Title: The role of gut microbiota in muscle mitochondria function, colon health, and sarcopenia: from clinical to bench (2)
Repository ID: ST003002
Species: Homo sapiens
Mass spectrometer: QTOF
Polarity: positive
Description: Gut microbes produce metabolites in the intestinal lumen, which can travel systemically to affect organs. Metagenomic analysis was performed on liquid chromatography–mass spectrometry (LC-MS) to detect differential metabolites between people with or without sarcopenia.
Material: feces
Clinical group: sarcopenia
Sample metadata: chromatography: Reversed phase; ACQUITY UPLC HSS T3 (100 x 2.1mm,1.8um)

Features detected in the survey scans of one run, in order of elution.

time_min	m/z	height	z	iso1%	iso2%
12.92	87.938	6.9e2	-	-	-
12.92	104.959	2.3e2	-	-	-
12.93	108.451	3.2e2	-	-	-
12.93	189.993	3.1e2	-	-	-
12.95	116.438	5.2e2	-	-	-
12.95	141.040	2.7e2	-	-	-
12.96	107.967	3.7e2	-	-	-
12.98	144.982	8.9e2	-	-	-
13.00	100.957	3.3e2	-	-	-
13.00	130.966	3.3e2	-	-	-
13.07	186.034	3.3e2	-	-	-
13.11	100.076	3.4e2	-	-	-
13.12	193.973	2.5e2	-	-	-
13.13	104.959	3.2e2	-	-	-
13.15	90.936	4.0e2	-	-	-
13.16	234.890	3.7e2	-	-	-
13.16	81.938	2.9e2	-	-	-
13.17	86.061	3.4e2	-	-	-
13.18	131.974	3.3e2	-	-	-
13.18	126.960	2.8e2	-	-	-
13.19	61.527	3.4e2	-	-	-
13.22	191.022	3.2e2	-	-	-
13.23	305.911	2.9e2	-	-	-
13.23	104.958	2.8e2	-	-	-
13.24	115.957	4.3e2	-	-	-
13.24	113.952	3.3e2	-	-	-
13.26	108.962	5.9e2	-	-	-
13.26	71.930	2.3e2	-	-	-
13.28	116.927	2.9e2	-	-	-
13.28	160.949	2.8e2	-	-	-
13.33	126.999	2.7e2	-	-	-
13.35	116.928	2.8e2	-	-	-
13.36	158.938	5.0e2	-	-	-
13.36	113.951	2.8e2	-	-	-
13.38	131.974	3.0e2	-	-	-
13.39	100.973	3.1e2	-	-	-
13.40	118.910	2.2e2	-	-	-
13.44	159.033	3.3e2	-	-	-
13.45	131.974	2.8e2	-	-	-
13.45	90.936	2.4e2	-	-	-
13.46	217.038	3.3e2	-	-	-
13.47	61.527	2.8e2	-	-	-
13.47	113.951	2.6e2	-	-	-
13.48	100.973	3.7e2	-	-	-
13.48	130.966	3.7e2	-	-	-
13.48	55.934	3.1e2	-	-	-
13.48	145.966	2.8e2	-	-	-
13.50	85.944	3.4e2	-	-	-
13.51	234.890	3.5e2	-	-	-
13.51	118.910	3.0e2	-	-	-
13.51	158.019	3.4e2	-	-	-
13.55	101.008	4.0e2	-	-	-
13.56	99.925	4.6e2	-	-	-
13.56	80.948	2.3e2	-	-	-
13.56	113.951	2.9e2	-	-	-
13.58	91.015	3.6e2	-	-	-
13.63	84.996	3.0e2	-	-	-
13.64	71.930	2.9e2	-	-	-
13.64	350.900	2.8e2	-	-	-
13.64	84.000	2.6e2	-	-	-
13.65	131.974	3.4e2	-	-	-
13.65	159.033	3.3e2	-	-	-
13.66	55.934	2.8e2	-	-	-
13.67	54.987	2.5e2	-	-	-
13.68	90.949	3.3e2	-	-	-
13.70	193.973	3.2e2	-	-	-
13.70	183.953	2.7e2	-	-	-
13.74	130.966	3.9e2	-	-	-
13.74	233.004	2.8e2	-	-	-
13.74	74.060	2.7e2	-	-	-
13.76	116.928	3.4e2	-	-	-
13.76	118.910	3.0e2	-	-	-
13.77	229.918	4.2e2	-	-	-
13.79	144.022	2.6e2	-	-	-
13.80	86.061	4.0e2	-	-	-
13.80	184.045	3.6e2	-	-	-
13.81	100.973	3.9e2	-	-	-
13.82	80.948	2.9e2	-	-	-
13.85	100.980	3.4e2	-	-	-
13.85	54.987	2.6e2	-	-	-
13.85	234.890	3.4e2	-	-	-
13.85	81.070	2.9e2	-	-	-
13.87	371.940	2.7e2	-	-	-
13.90	145.966	4.0e2	-	-	-
13.90	130.966	2.8e2	-	-	-
13.91	338.967	3.2e2	-	-	-
13.91	80.948	3.1e2	-	-	-
